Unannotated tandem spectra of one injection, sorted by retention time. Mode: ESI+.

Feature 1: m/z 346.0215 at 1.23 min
m/z | height
102.091 | 263
123.117 | 65
243.074 | 21
346.021 | 1000

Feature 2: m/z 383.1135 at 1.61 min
m/z | height
71.035 | 95
130.065 | 92
139.072 | 50
158.895 | 42
180.038 | 76
190.086 | 54
213.114 | 62
222.048 | 63
247.020 | 82
259.020 | 180
260.024 | 53
261.015 | 49
271.021 | 78
289.031 | 1000
290.034 | 176
291.028 | 176
301.030 | 906
302.034 | 325
303.029 | 90
323.116 | 49
337.067 | 45

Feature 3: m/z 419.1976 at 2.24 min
m/z | height
84.081 | 106
101.854 | 12
123.117 | 27
139.073 | 49
148.061 | 24
161.054 | 69
166.158 | 44
173.052 | 13
193.081 | 29
194.134 | 11
205.080 | 654
237.106 | 141
249.106 | 1000
250.109 | 47
298.199 | 84
419.200 | 99

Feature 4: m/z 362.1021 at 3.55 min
m/z | height
67.053 | 16
72.080 | 20
79.053 | 15
81.070 | 36
95.085 | 28
107.085 | 18
109.101 | 18
119.085 | 14
123.116 | 17
142.029 | 166
145.100 | 14
151.073 | 15
151.965 | 14
163.072 | 25
164.093 | 126
169.976 | 21
175.111 | 13
191.070 | 29
202.107 | 17
228.038 | 67
243.062 | 1000
244.065 | 76
256.105 | 15
273.110 | 50
275.102 | 15
278.994 | 390
279.997 | 109
280.998 | 18
320.021 | 62
321.023 | 18
321.075 | 242
322.080 | 20
325.070 | 53
326.075 | 14
343.082 | 28
362.101 | 188

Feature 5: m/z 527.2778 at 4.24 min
m/z | height
215.127 | 7
509.267 | 27
527.278 | 1000

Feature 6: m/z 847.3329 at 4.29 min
m/z | height
173.096 | 12
201.036 | 12
203.052 | 228
233.117 | 77
255.098 | 89
257.114 | 23
273.109 | 17
435.161 | 1000
436.164 | 102

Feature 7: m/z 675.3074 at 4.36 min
m/z | height
56.050 | 12
74.060 | 35
89.060 | 17
102.055 | 110
139.039 | 15
191.106 | 16
203.105 | 19
215.127 | 36
219.101 | 1000
220.104 | 72
265.107 | 22
287.088 | 53
320.147 | 21
321.064 | 14
338.159 | 177
339.161 | 16
423.197 | 16

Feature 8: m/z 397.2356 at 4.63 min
m/z | height
69.070 | 225
81.070 | 134
93.070 | 252
95.085 | 149
97.065 | 508
105.070 | 168
107.085 | 425
109.065 | 126
119.085 | 257
121.064 | 131
121.101 | 266
133.101 | 197
135.080 | 129
137.059 | 140
145.101 | 156
147.080 | 144
153.091 | 111
159.116 | 131
161.132 | 239
163.075 | 124
173.096 | 140
173.132 | 150
185.132 | 111
187.148 | 134
189.091 | 555
189.127 | 127
191.106 | 451
193.085 | 212
201.090 | 144
215.143 | 132
219.101 | 240
325.215 | 186
353.210 | 165
361.215 | 112
379.224 | 312
397.240 | 1000

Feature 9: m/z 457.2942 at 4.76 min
m/z | height
69.070 | 479
81.070 | 702
83.085 | 476
93.070 | 368
95.085 | 768
97.065 | 657
99.080 | 617
105.070 | 329
107.085 | 474
109.064 | 311
109.101 | 469
111.080 | 363
119.085 | 305
121.064 | 307
121.101 | 535
123.116 | 515
133.101 | 364
135.116 | 399
139.111 | 310
145.101 | 289
157.100 | 279
159.116 | 268
161.096 | 276
173.096 | 417
189.090 | 441
195.101 | 296
203.106 | 489
213.127 | 390
265.158 | 280
281.153 | 402
283.168 | 413
421.235 | 392
421.274 | 444
439.239 | 289
439.293 | 743
457.291 | 1000

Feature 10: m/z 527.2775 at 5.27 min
m/z | height
508.271 | 6
509.267 | 38
510.270 | 5
527.277 | 1000

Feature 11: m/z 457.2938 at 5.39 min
m/z | height
69.070 | 406
81.070 | 579
83.085 | 409
93.070 | 316
95.085 | 713
97.065 | 282
99.080 | 540
105.070 | 266
107.085 | 578
109.101 | 663
111.080 | 347
119.085 | 289
121.064 | 263
121.101 | 531
123.080 | 287
123.117 | 556
133.101 | 364
135.117 | 420
145.101 | 305
147.117 | 326
159.116 | 344
173.096 | 312
175.111 | 288
177.127 | 481
205.122 | 371
213.127 | 404
267.174 | 281
285.184 | 369
303.195 | 296
325.180 | 412
393.280 | 303
421.232 | 338
421.282 | 579
439.238 | 279
439.291 | 829
457.300 | 1000

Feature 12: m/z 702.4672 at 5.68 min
m/z | height
56.050 | 17
57.070 | 10
60.044 | 728
67.054 | 23
69.070 | 19
72.044 | 14
74.060 | 19
81.070 | 37
83.085 | 19
90.055 | 18
93.070 | 14
95.085 | 47
97.101 | 17
107.085 | 12
109.101 | 22
119.085 | 12
121.101 | 14
123.116 | 12
133.101 | 12
135.116 | 12
250.253 | 19
262.252 | 23
268.262 | 10
280.263 | 163
281.266 | 20
298.273 | 177
299.277 | 20
316.284 | 1000
317.287 | 119

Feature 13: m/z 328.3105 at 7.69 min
m/z | height
55.054 | 18
57.070 | 12
62.060 | 1000
63.057 | 22
63.063 | 131
64.064 | 16
67.054 | 21
69.070 | 43
70.073 | 14
81.070 | 26
82.073 | 12
83.085 | 34
84.089 | 15
93.070 | 12
95.085 | 30
96.089 | 17
97.101 | 22
98.104 | 10
109.101 | 15
121.101 | 19
122.104 | 15
135.116 | 14
136.120 | 15
309.297 | 40
310.280 | 75
311.284 | 14
328.311 | 48

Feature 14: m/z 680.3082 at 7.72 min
m/z | height
119.087 | 72
132.044 | 77
147.116 | 99
150.055 | 133
171.091 | 48
175.148 | 52
184.073 | 66
187.148 | 57
189.127 | 61
255.174 | 70
270.042 | 106
288.052 | 115
336.075 | 104
341.092 | 58
364.070 | 125
391.054 | 82
412.156 | 361
421.141 | 158
438.143 | 196
440.187 | 122
442.202 | 86
447.118 | 96
448.127 | 87
453.183 | 73
463.151 | 60
465.131 | 1000
466.133 | 126
479.325 | 53
483.204 | 85
485.223 | 63
512.208 | 55
609.260 | 723
610.263 | 150
637.291 | 230
638.291 | 47
680.305 | 313

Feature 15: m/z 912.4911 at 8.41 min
m/z | height
254.046 | 67
270.041 | 106
288.052 | 119
408.124 | 129
410.139 | 236
412.156 | 925
412.280 | 118
413.159 | 145
428.150 | 96
430.166 | 302
440.187 | 153
442.202 | 61
453.184 | 64
465.130 | 157
466.202 | 58
482.197 | 85
483.205 | 134
484.213 | 1000
485.218 | 195
501.216 | 369
502.223 | 690
503.227 | 97
525.239 | 205
596.251 | 69
607.244 | 99
609.297 | 110
679.300 | 112
697.311 | 166
769.383 | 148
823.430 | 72
841.440 | 582
842.444 | 166
869.472 | 182
870.475 | 59
894.477 | 56
912.491 | 609

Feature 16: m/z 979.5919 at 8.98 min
m/z | height
185.041 | 7
203.052 | 15
259.078 | 17
306.278 | 21
347.093 | 20
365.104 | 47
375.248 | 5
421.130 | 27
537.302 | 332
538.305 | 52
575.501 | 5
699.352 | 410
700.356 | 89
817.539 | 46
818.544 | 14
979.591 | 1000

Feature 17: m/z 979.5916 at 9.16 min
m/z | height
81.070 | 11
95.085 | 12
109.101 | 9
185.042 | 6
203.052 | 8
259.078 | 11
306.278 | 83
307.281 | 16
347.094 | 23
365.104 | 21
375.249 | 6
412.155 | 14
421.131 | 13
430.163 | 6
484.212 | 17
501.218 | 6
502.223 | 12
525.237 | 7
537.302 | 344
538.306 | 52
575.501 | 21
576.507 | 8
697.331 | 10
699.353 | 563
700.356 | 104
817.540 | 54
818.544 | 11
841.439 | 14
912.490 | 36
979.592 | 1000

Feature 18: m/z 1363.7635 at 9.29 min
m/z | height
163.023 | 36
236.089 | 69
380.218 | 55
410.139 | 62
412.155 | 333
413.160 | 36
428.149 | 34
430.166 | 120
440.187 | 63
453.182 | 52
465.130 | 70
483.206 | 58
484.213 | 406
485.220 | 53
501.216 | 112
502.223 | 292
503.228 | 33
525.240 | 194
596.252 | 38
607.243 | 64
609.297 | 59
679.300 | 53
697.311 | 150
769.383 | 156
770.388 | 33
797.415 | 55
799.430 | 34
823.431 | 62
841.440 | 232
842.443 | 53
851.459 | 32
869.472 | 105
912.490 | 199
913.494 | 42
935.481 | 81
1363.764 | 1000

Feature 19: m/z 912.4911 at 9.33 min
m/z | height
254.047 | 74
270.042 | 99
288.052 | 104
408.123 | 114
410.140 | 224
412.156 | 907
412.280 | 136
413.159 | 123
426.135 | 63
428.150 | 98
430.166 | 293
440.187 | 137
442.203 | 60
453.184 | 65
465.131 | 137
466.202 | 64
482.198 | 84
483.205 | 147
484.213 | 1000
485.218 | 179
501.216 | 399
502.223 | 736
503.227 | 109
525.240 | 202
596.253 | 83
607.243 | 109
609.297 | 109
679.300 | 129
697.311 | 165
769.384 | 168
823.432 | 63
841.440 | 527
842.444 | 181
869.472 | 185
870.478 | 66
912.491 | 600

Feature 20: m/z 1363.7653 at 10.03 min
m/z | height
163.023 | 42
236.088 | 69
380.218 | 58
408.124 | 38
410.139 | 86
412.155 | 384
412.280 | 64
413.160 | 44
428.150 | 44
430.166 | 119
440.187 | 71
453.183 | 59
465.130 | 90
466.202 | 32
482.201 | 40
483.206 | 56
484.213 | 472
485.219 | 54
501.216 | 110
502.223 | 311
525.240 | 195
607.243 | 78
609.298 | 57
625.252 | 34
679.300 | 45
697.311 | 137
769.382 | 142
797.414 | 46
823.431 | 58
841.440 | 235
842.443 | 48
869.471 | 98
912.490 | 195
913.495 | 43
935.480 | 83
1363.764 | 1000

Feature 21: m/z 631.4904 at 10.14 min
m/z | height
55.054 | 235
57.070 | 165
67.054 | 483
69.070 | 401
71.085 | 204
79.054 | 246
81.070 | 673
83.085 | 356
91.054 | 229
93.070 | 526
95.049 | 193
95.085 | 645
97.101 | 245
105.070 | 227
107.085 | 492
109.101 | 326
119.085 | 188
121.101 | 291
125.096 | 196
133.101 | 312
135.116 | 262
147.116 | 321
149.132 | 188
151.111 | 357
161.132 | 281
169.049 | 191
195.065 | 149
241.070 | 219
275.200 | 155
277.215 | 1000
337.273 | 552
339.288 | 159
349.236 | 186
351.252 | 218
613.480 | 500
631.487 | 888

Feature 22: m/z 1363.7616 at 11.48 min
m/z | height
163.024 | 27
236.089 | 66
380.219 | 49
408.124 | 28
410.139 | 46
412.155 | 265
412.281 | 41
413.160 | 33
428.151 | 29
430.167 | 96
440.187 | 52
453.182 | 42
465.130 | 58
482.201 | 26
483.206 | 43
484.213 | 334
485.218 | 51
501.216 | 79
502.223 | 199
525.240 | 146
607.241 | 44
609.296 | 33
625.249 | 28
679.300 | 29
697.311 | 95
769.383 | 125
797.416 | 37
823.433 | 46
841.440 | 175
842.442 | 37
869.471 | 76
912.491 | 183
913.492 | 39
934.476 | 32
935.481 | 83
1363.764 | 1000

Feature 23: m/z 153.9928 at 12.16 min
m/z | height
70.991 | 15
71.940 | 26
72.937 | 25
79.996 | 39
80.995 | 14
83.049 | 17
89.002 | 439
90.000 | 109
91.000 | 16
92.006 | 19
98.007 | 216
99.006 | 55
101.011 | 190
102.010 | 22
109.028 | 14
110.016 | 21
112.018 | 1000
112.966 | 31
113.016 | 283
113.963 | 69
114.016 | 41
117.959 | 108
118.967 | 19
119.957 | 25
121.023 | 15
127.038 | 36
130.977 | 16
131.974 | 37
133.032 | 21
135.970 | 68
137.023 | 49
137.967 | 16
140.975 | 56
141.984 | 15
142.973 | 15
153.993 | 13

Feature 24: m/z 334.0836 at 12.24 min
m/z | height
158.973 | 150
167.974 | 12
176.984 | 79
181.989 | 30
224.036 | 28
252.030 | 94
257.080 | 14
269.045 | 22
270.042 | 916
270.867 | 11
271.045 | 67
287.056 | 53
288.052 | 980
289.055 | 78
292.061 | 19
293.057 | 1000
294.061 | 85
310.072 | 15
311.068 | 264
312.072 | 20
334.084 | 369

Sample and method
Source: Alternaria
Instrument: Q Exactive
Material: fungal culture extract
Extract: ethyl acetate
Time: 3 weeks
Method: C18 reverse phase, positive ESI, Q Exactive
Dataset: Chemical and Genetic Fungal Diversity
Keywords: LCMS, ALTERNARIA
